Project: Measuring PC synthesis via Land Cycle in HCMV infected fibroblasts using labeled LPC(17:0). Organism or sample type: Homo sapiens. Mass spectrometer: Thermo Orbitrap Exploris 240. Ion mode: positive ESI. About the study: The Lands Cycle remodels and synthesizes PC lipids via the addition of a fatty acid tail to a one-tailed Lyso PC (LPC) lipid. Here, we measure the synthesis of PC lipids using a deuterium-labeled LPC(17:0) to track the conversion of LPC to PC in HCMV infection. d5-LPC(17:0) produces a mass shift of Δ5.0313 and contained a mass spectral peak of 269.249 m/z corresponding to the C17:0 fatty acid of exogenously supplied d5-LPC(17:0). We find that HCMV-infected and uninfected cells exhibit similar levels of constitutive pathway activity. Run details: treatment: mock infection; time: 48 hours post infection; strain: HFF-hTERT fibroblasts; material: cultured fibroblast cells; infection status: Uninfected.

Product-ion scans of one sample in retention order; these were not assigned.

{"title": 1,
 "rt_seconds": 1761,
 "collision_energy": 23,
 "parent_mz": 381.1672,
 "mz_values": [86.931, 94.069, 175.084, 177.841, 208.137, 233.203, 296.767, 319.754, 381.167],
 "intensity_values": [7, 6, 6, 6, 6, 6, 6, 7, 100]}

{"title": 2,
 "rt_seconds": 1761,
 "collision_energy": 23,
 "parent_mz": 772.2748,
 "mz_values": [80.948, 82.945, 167.084, 225.767, 316.336, 405.247],
 "intensity_values": [90, 80, 100, 83, 79, 84]}

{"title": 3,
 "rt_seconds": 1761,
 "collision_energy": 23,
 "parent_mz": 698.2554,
 "mz_values": [127.013, 129.006, 221.086, 239.095, 295.103, 331.036, 369.122, 442.248],
 "intensity_values": [41, 49, 52, 70, 67, 42, 100, 42]}

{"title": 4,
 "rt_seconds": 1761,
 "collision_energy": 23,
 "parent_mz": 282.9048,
 "mz_values": [53.634, 59.243, 61.431, 68.800, 75.481, 88.551, 101.148, 103.670, 118.591, 141.297, 143.246, 153.256, 219.172],
 "intensity_values": [97, 88, 78, 80, 80, 92, 79, 83, 93, 81, 84, 100, 93]}

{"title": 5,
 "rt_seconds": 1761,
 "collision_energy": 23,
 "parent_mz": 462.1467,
 "mz_values": [109.007, 207.914, 243.285, 344.182, 458.707],
 "intensity_values": [92, 86, 91, 100, 85]}

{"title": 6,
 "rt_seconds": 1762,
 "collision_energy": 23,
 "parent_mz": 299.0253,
 "mz_values": [75.017, 95.032, 106.904, 172.938],
 "intensity_values": [88, 94, 80, 100]}

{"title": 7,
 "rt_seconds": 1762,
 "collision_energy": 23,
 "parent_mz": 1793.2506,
 "mz_values": [202.089, 256.981, 286.863, 313.557, 800.544, 913.078, 1647.922],
 "intensity_values": [100, 58, 74, 68, 74, 64, 65]}

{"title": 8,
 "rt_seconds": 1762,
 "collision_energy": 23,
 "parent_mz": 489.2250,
 "mz_values": [56.941, 71.999, 97.111, 97.950, 400.985, 418.996, 465.487, 471.229, 489.225],
 "intensity_values": [7, 7, 7, 7, 7, 8, 7, 9, 100]}

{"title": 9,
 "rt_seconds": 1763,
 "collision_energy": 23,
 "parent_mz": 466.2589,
 "mz_values": [92.007, 128.115, 209.115, 269.824, 370.920],
 "intensity_values": [76, 100, 79, 89, 72]}

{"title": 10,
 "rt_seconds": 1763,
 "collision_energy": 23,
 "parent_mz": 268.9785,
 "mz_values": [52.920, 54.001, 160.135, 262.301],
 "intensity_values": [87, 88, 95, 100]}

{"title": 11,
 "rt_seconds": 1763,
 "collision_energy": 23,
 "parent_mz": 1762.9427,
 "mz_values": [149.999, 268.248, 305.178, 350.174, 401.472, 415.612, 558.201, 564.826, 572.475, 1228.702, 1473.108],
 "intensity_values": [94, 78, 86, 90, 78, 99, 84, 100, 96, 100, 92]}

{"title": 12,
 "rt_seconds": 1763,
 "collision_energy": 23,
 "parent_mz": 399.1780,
 "mz_values": [69.956, 109.006, 113.042, 136.836, 399.178],
 "intensity_values": [2, 2, 3, 3, 100]}

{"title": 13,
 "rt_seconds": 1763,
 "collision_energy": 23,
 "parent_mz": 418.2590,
 "mz_values": [69.847, 102.567, 105.416, 106.620, 130.780, 228.934, 321.244],
 "intensity_values": [74, 66, 66, 59, 64, 100, 79]}

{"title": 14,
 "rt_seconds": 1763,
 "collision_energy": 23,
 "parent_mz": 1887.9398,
 "mz_values": [317.124, 333.557, 385.432, 472.113, 496.760, 544.151, 649.756, 1029.056, 1032.724, 1641.546],
 "intensity_values": [78, 78, 90, 91, 75, 77, 79, 92, 91, 100]}

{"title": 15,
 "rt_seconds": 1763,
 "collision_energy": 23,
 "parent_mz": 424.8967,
 "mz_values": [88.978, 106.850, 107.952, 124.149, 141.053, 203.085],
 "intensity_values": [23, 23, 20, 19, 19, 100]}

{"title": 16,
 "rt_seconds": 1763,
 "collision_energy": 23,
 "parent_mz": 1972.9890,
 "mz_values": [187.551, 198.552, 215.430, 265.266, 305.823, 431.148, 1295.425],
 "intensity_values": [100, 72, 75, 74, 70, 81, 100]}

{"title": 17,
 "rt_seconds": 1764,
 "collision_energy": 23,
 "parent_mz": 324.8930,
 "mz_values": [128.884, 146.175, 153.083, 283.090],
 "intensity_values": [93, 86, 100, 93]}

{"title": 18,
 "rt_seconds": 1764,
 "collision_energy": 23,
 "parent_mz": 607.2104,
 "mz_values": [80.964, 95.897, 176.835, 188.087, 202.089, 203.045, 279.722, 556.565],
 "intensity_values": [57, 52, 54, 67, 100, 53, 63, 69]}

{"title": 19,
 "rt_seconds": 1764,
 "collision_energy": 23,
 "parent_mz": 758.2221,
 "mz_values": [80.948, 149.045, 167.056, 221.085, 225.043, 239.095, 281.050, 295.103, 299.062, 355.070, 359.029, 415.037, 429.089, 503.107],
 "intensity_values": [6, 12, 8, 8, 8, 17, 31, 10, 100, 28, 32, 41, 50, 44]}

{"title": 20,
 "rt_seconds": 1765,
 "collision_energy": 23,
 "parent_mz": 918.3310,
 "mz_values": [107.967, 118.959, 139.105, 202.066, 529.523],
 "intensity_values": [60, 58, 58, 100, 65]}

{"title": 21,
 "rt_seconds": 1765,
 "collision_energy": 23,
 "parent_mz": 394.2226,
 "mz_values": [71.662, 73.505, 79.848, 80.214, 119.747, 140.306, 151.220],
 "intensity_values": [94, 93, 92, 85, 100, 85, 93]}

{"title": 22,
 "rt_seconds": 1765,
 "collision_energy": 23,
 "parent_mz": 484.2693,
 "mz_values": [129.006, 338.164, 355.776, 399.841, 418.488],
 "intensity_values": [93, 91, 100, 84, 87]}

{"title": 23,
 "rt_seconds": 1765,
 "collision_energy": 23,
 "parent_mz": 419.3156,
 "mz_values": [64.956, 66.057, 133.910, 134.966, 188.210, 241.197, 255.205],
 "intensity_values": [81, 77, 86, 80, 100, 90, 85]}

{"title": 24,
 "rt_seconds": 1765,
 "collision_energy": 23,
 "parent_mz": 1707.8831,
 "mz_values": [181.673, 529.215, 1009.539],
 "intensity_values": [96, 86, 100]}

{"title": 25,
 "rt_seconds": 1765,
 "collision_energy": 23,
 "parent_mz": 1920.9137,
 "mz_values": [165.253, 236.553, 240.074, 322.077, 413.536, 457.388, 598.686, 715.205, 968.291],
 "intensity_values": [85, 78, 83, 86, 80, 87, 88, 100, 99]}

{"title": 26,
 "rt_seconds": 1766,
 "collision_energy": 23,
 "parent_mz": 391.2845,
 "mz_values": [62.003, 116.945, 193.023, 242.277, 268.248, 283.919],
 "intensity_values": [89, 94, 96, 100, 91, 88]}

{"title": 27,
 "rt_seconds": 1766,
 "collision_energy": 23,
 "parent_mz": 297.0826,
 "mz_values": [53.825, 65.431, 135.279, 169.619, 169.711, 203.324, 253.096, 263.219],
 "intensity_values": [96, 98, 94, 98, 98, 100, 95, 95]}

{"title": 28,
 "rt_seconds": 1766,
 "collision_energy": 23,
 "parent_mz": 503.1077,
 "mz_values": [58.066, 229.779, 281.052, 282.842, 299.062, 368.326, 415.036],
 "intensity_values": [26, 25, 37, 33, 82, 25, 100]}

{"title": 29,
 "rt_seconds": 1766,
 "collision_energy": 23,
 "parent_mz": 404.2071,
 "mz_values": [75.896, 98.980, 120.009, 169.114, 196.060, 336.118],
 "intensity_values": [83, 86, 98, 84, 96, 100]}

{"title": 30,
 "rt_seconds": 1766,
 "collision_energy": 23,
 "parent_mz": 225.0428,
 "mz_values": [55.059, 61.980, 225.043],
 "intensity_values": [33, 30, 100]}

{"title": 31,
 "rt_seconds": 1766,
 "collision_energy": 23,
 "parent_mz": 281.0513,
 "mz_values": [55.878, 68.572, 93.009, 104.654, 106.530, 195.384, 211.915, 281.052],
 "intensity_values": [38, 35, 35, 39, 39, 41, 42, 100]}

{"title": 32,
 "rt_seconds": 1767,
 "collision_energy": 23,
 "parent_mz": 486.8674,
 "mz_values": [54.009, 55.044, 56.976, 79.065, 132.094, 166.898, 171.802, 180.978, 225.792, 236.299, 244.153, 268.879, 474.208],
 "intensity_values": [100, 87, 100, 75, 83, 75, 92, 92, 80, 81, 97, 81, 96]}

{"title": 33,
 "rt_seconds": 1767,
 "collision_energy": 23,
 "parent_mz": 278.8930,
 "mz_values": [106.913, 114.845, 180.056],
 "intensity_values": [100, 91, 93]}

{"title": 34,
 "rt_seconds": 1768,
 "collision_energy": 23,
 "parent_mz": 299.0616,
 "mz_values": [103.956, 225.127, 254.750, 299.063],
 "intensity_values": [56, 58, 60, 100]}

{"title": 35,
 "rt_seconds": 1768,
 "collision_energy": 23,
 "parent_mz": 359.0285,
 "mz_values": [55.975, 115.069, 256.855, 274.227, 339.058],
 "intensity_values": [85, 100, 95, 99, 86]}

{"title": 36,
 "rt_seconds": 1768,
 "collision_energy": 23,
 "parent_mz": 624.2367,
 "mz_values": [82.891, 118.020, 142.122, 155.169, 359.104, 432.183],
 "intensity_values": [100, 80, 81, 87, 97, 82]}

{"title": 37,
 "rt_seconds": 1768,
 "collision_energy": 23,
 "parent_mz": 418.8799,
 "mz_values": [100.970, 169.049, 270.004, 392.210],
 "intensity_values": [96, 79, 100, 76]}

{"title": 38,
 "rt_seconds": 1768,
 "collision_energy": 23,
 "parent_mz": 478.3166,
 "mz_values": [148.057, 203.071, 290.795, 365.319, 476.675],
 "intensity_values": [95, 91, 99, 88, 100]}

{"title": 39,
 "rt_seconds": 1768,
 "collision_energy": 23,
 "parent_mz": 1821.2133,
 "mz_values": [239.109, 745.909, 900.504],
 "intensity_values": [92, 100, 95]}

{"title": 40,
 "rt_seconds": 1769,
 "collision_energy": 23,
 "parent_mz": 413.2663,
 "mz_values": [63.900, 67.025, 74.089, 87.898, 148.859, 193.197, 286.210, 302.796, 411.428, 413.266],
 "intensity_values": [16, 20, 16, 19, 17, 16, 17, 17, 21, 100]}

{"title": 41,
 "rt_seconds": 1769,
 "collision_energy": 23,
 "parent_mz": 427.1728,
 "mz_values": [60.899, 63.996, 188.842, 338.382, 349.089, 427.174],
 "intensity_values": [20, 20, 19, 21, 22, 100]}

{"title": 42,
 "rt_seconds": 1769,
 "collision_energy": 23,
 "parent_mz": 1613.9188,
 "mz_values": [167.722, 202.089, 235.052, 276.196, 325.288, 399.148, 399.442, 455.539, 684.874, 713.533, 729.256, 749.047, 1266.315],
 "intensity_values": [79, 100, 69, 63, 63, 67, 64, 63, 62, 70, 59, 64, 69]}

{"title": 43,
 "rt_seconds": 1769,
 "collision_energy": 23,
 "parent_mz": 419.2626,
 "mz_values": [65.989, 229.286, 232.128, 261.177, 289.767, 371.450, 372.671],
 "intensity_values": [82, 82, 81, 81, 100, 80, 98]}

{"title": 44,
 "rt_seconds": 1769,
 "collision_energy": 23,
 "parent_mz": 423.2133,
 "mz_values": [85.891, 98.008, 331.221, 423.215],
 "intensity_values": [8, 8, 7, 100]}

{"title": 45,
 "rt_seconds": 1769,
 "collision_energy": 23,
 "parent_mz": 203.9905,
 "mz_values": [88.978, 109.143, 123.996, 203.991],
 "intensity_values": [15, 15, 13, 100]}

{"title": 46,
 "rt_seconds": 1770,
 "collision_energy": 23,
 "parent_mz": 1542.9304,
 "mz_values": [151.980, 169.471, 197.628, 198.234, 216.148, 267.306, 274.616, 403.464, 536.333, 1122.780, 1272.669],
 "intensity_values": [79, 96, 74, 100, 90, 83, 93, 84, 94, 92, 85]}

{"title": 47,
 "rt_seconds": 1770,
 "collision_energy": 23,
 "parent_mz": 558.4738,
 "mz_values": [117.110, 344.830, 397.734, 423.426],
 "intensity_values": [87, 100, 85, 92]}

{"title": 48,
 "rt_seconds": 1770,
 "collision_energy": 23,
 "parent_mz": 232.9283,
 "mz_values": [55.994, 88.978, 132.026, 137.134],
 "intensity_values": [56, 100, 54, 52]}

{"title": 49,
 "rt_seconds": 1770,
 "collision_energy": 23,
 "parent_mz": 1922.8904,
 "mz_values": [195.682, 201.470, 233.379, 258.999, 338.997, 967.353, 1398.812, 1680.485],
 "intensity_values": [89, 79, 84, 78, 99, 100, 96, 93]}

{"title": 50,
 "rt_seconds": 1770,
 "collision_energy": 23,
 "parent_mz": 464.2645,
 "mz_values": [50.079, 117.006, 169.113, 276.773, 328.326, 395.956],
 "intensity_values": [66, 69, 77, 81, 88, 100]}

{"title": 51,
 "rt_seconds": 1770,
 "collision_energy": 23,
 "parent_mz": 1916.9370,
 "mz_values": [153.954, 386.841, 859.355, 1137.439, 1456.742, 1600.229],
 "intensity_values": [67, 83, 84, 100, 92, 90]}

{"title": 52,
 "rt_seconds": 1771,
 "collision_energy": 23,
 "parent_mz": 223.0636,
 "mz_values": [122.872, 125.153, 223.064],
 "intensity_values": [12, 13, 100]}

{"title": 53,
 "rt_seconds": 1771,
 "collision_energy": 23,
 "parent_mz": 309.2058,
 "mz_values": [79.046, 105.896, 204.871, 237.740, 260.770],
 "intensity_values": [82, 100, 93, 83, 88]}

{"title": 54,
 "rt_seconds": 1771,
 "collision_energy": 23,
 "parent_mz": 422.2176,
 "mz_values": [59.271, 64.580, 90.687, 184.869, 204.246, 216.424, 293.708],
 "intensity_values": [86, 82, 83, 93, 87, 81, 100]}

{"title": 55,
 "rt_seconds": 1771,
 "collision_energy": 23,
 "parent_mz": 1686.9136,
 "mz_values": [246.674, 518.373, 714.281, 758.142, 1094.627],
 "intensity_values": [84, 85, 83, 88, 100]}

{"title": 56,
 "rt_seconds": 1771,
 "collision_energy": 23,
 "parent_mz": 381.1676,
 "mz_values": [102.934, 262.150, 291.755, 315.284, 331.986, 354.011, 381.167],
 "intensity_values": [8, 6, 7, 6, 8, 8, 100]}

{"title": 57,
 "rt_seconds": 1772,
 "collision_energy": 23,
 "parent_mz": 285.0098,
 "mz_values": [55.073, 87.991],
 "intensity_values": [100, 95]}

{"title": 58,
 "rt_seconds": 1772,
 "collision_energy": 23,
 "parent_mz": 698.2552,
 "mz_values": [157.832, 157.914, 221.085, 239.095, 295.104, 369.122, 429.023, 433.960, 459.315],
 "intensity_values": [38, 37, 56, 87, 100, 92, 37, 48, 41]}

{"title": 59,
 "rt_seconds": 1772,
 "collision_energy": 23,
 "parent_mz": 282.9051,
 "mz_values": [91.870, 174.930, 185.091, 211.129],
 "intensity_values": [100, 95, 90, 80]}

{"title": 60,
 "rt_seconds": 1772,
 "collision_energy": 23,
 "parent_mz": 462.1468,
 "mz_values": [66.898, 81.046, 160.057, 201.259, 266.962],
 "intensity_values": [81, 88, 100, 92, 99]}

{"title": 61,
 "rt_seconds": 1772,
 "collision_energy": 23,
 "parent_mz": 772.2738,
 "mz_values": [80.948, 102.871, 149.087, 174.079, 200.032, 221.085, 231.055, 672.963, 692.332],
 "intensity_values": [100, 45, 46, 43, 48, 63, 51, 52, 50]}

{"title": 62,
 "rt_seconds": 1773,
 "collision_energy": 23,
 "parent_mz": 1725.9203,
 "mz_values": [202.089, 244.588, 254.394, 282.664, 604.053, 604.641, 671.716, 902.166, 1304.378],
 "intensity_values": [100, 51, 60, 56, 52, 58, 52, 58, 67]}

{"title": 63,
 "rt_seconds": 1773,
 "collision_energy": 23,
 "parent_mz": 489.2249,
 "mz_values": [61.010, 79.869, 87.899, 126.027, 142.930, 188.242, 327.972, 489.225],
 "intensity_values": [8, 8, 8, 7, 9, 7, 9, 100]}

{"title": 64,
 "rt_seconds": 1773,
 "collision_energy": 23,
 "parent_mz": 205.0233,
 "mz_values": [58.072, 88.978, 106.100, 205.023],
 "intensity_values": [10, 19, 9, 100]}

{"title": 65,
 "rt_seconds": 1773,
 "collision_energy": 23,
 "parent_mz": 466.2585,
 "mz_values": [52.136, 60.590, 74.770, 76.302, 84.976, 91.756, 108.521, 108.741, 108.754, 148.168, 201.645, 307.562, 392.660],
 "intensity_values": [76, 77, 82, 84, 81, 74, 74, 86, 75, 100, 77, 88, 92]}

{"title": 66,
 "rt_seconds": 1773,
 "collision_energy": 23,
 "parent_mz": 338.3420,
 "mz_values": [88.991, 92.860, 112.059, 120.941, 338.342],
 "intensity_values": [36, 31, 27, 29, 100]}

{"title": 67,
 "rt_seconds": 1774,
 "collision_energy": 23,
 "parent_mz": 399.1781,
 "mz_values": [191.943, 237.055, 359.802, 399.178],
 "intensity_values": [3, 3, 3, 100]}

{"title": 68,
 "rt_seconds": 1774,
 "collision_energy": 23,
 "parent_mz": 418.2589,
 "mz_values": [59.428, 128.491, 155.828, 163.375, 177.768, 274.114, 418.262],
 "intensity_values": [91, 84, 81, 79, 87, 80, 100]}

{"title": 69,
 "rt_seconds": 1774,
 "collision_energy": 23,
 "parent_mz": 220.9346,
 "mz_values": [73.754, 78.273, 90.976, 131.613, 134.288],
 "intensity_values": [18, 19, 100, 22, 19]}

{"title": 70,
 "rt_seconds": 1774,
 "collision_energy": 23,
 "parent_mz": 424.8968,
 "mz_values": [131.848, 232.097, 296.711, 305.265],
 "intensity_values": [100, 99, 90, 92]}

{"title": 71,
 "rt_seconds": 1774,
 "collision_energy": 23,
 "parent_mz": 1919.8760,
 "mz_values": [289.830, 297.039, 309.371, 456.591, 467.250, 469.431, 610.691, 649.001, 685.533, 717.678, 896.109, 1415.242, 1792.045],
 "intensity_values": [88, 78, 81, 78, 87, 84, 79, 81, 75, 74, 72, 100, 83]}

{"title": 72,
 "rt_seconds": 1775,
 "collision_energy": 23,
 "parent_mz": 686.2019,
 "mz_values": [132.965, 136.035, 175.857, 279.946, 356.070, 357.069, 361.026, 429.089, 430.089, 431.089, 432.087, 510.959, 627.606],
 "intensity_values": [16, 17, 17, 18, 26, 21, 36, 23, 54, 69, 100, 19, 19]}

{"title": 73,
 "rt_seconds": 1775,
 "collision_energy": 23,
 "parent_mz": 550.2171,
 "mz_values": [103.080, 139.863, 181.911, 193.937, 213.776, 247.781, 282.717, 294.950, 398.038, 502.672, 507.141],
 "intensity_values": [75, 78, 78, 83, 77, 90, 82, 100, 89, 90, 79]}

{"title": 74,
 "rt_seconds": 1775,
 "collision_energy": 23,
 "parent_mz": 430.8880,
 "mz_values": [64.003, 76.929, 128.085, 175.822, 206.040, 343.011, 360.028, 361.027, 390.155],
 "intensity_values": [49, 43, 41, 42, 42, 50, 73, 100, 50]}

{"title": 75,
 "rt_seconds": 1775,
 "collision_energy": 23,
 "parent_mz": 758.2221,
 "mz_values": [149.045, 167.056, 221.085, 225.042, 239.095, 281.051, 295.104, 299.062, 355.070, 359.028, 415.036, 429.088, 503.107, 758.219],
 "intensity_values": [11, 11, 13, 7, 21, 41, 10, 100, 40, 40, 37, 66, 59, 5]}

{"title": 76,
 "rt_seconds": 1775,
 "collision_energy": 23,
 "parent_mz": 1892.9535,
 "mz_values": [150.953, 187.467, 193.436, 204.714, 230.214, 538.552, 663.885, 814.461, 1053.807, 1062.226],
 "intensity_values": [72, 100, 81, 94, 87, 86, 88, 99, 81, 100]}

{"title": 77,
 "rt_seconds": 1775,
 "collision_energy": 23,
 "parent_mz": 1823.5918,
 "mz_values": [172.461, 191.325, 215.230, 226.234, 413.718, 608.400, 649.241, 734.257, 1026.798],
 "intensity_values": [70, 75, 75, 69, 88, 96, 100, 84, 83]}

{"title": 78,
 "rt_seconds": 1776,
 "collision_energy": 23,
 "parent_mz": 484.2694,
 "mz_values": [72.893, 87.030, 160.827, 454.506, 474.973, 484.275],
 "intensity_values": [66, 61, 60, 69, 66, 100]}

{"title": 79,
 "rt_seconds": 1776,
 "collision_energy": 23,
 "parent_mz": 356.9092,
 "mz_values": [91.057, 152.953],
 "intensity_values": [100, 84]}

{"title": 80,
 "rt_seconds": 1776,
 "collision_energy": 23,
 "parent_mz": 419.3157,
 "mz_values": [115.955, 170.194, 258.964, 336.924, 340.058, 382.145],
 "intensity_values": [83, 87, 79, 87, 88, 100]}

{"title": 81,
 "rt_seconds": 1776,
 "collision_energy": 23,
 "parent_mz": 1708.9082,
 "mz_values": [212.142, 321.416, 399.938, 538.976, 571.533, 591.533],
 "intensity_values": [88, 81, 96, 92, 100, 90]}

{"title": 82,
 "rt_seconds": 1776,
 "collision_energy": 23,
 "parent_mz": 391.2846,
 "mz_values": [67.100, 82.931, 88.978, 207.228, 338.417],
 "intensity_values": [81, 80, 100, 72, 76]}

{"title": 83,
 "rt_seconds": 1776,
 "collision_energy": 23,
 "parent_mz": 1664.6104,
 "mz_values": [156.840, 184.201, 206.660, 211.520, 263.157, 464.847, 722.481, 906.005, 1144.710],
 "intensity_values": [94, 93, 79, 96, 85, 93, 96, 97, 100]}

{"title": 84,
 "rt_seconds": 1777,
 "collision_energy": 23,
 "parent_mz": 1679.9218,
 "mz_values": [202.427, 206.756, 220.854, 228.199, 298.955, 314.926, 440.285, 546.587, 588.119, 623.811, 699.138, 789.376, 880.156, 920.579],
 "intensity_values": [97, 91, 93, 88, 97, 94, 94, 100, 89, 95, 92, 90, 98, 96]}

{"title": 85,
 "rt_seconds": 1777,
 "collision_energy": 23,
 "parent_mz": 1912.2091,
 "mz_values": [216.366, 269.628, 392.715, 488.873, 502.450, 1735.422, 1855.415],
 "intensity_values": [75, 82, 90, 88, 83, 100, 91]}

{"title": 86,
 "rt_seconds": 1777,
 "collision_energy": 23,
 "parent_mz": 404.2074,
 "mz_values": [55.676, 60.293, 64.628, 66.409, 67.583, 82.735, 84.043, 88.759, 99.948],
 "intensity_values": [100, 100, 97, 95, 94, 85, 97, 94, 94]}

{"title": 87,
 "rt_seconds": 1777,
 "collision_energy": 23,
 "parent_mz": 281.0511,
 "mz_values": [67.992, 111.848, 152.983, 214.184, 281.050],
 "intensity_values": [51, 53, 59, 51, 100]}

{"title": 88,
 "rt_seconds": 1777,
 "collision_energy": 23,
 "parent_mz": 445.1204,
 "mz_values": [94.106, 159.141, 190.934, 201.200, 232.838, 263.140, 291.294, 359.029],
 "intensity_values": [61, 62, 67, 74, 59, 56, 62, 100]}

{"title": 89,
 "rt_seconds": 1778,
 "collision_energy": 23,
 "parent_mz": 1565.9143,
 "mz_values": [151.153, 161.043, 217.488, 234.683, 241.495, 251.317, 258.255, 272.481, 542.878, 624.749, 780.702, 1293.367],
 "intensity_values": [81, 79, 83, 99, 78, 72, 85, 72, 90, 84, 80, 100]}

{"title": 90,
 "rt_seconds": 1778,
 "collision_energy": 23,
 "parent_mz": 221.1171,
 "mz_values": [90.977, 95.070, 105.107, 109.106, 130.909, 202.089, 221.117],
 "intensity_values": [27, 6, 5, 6, 6, 10, 100]}

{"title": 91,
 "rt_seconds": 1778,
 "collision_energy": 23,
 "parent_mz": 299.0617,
 "mz_values": [80.918, 94.916, 225.128],
 "intensity_values": [81, 90, 100]}
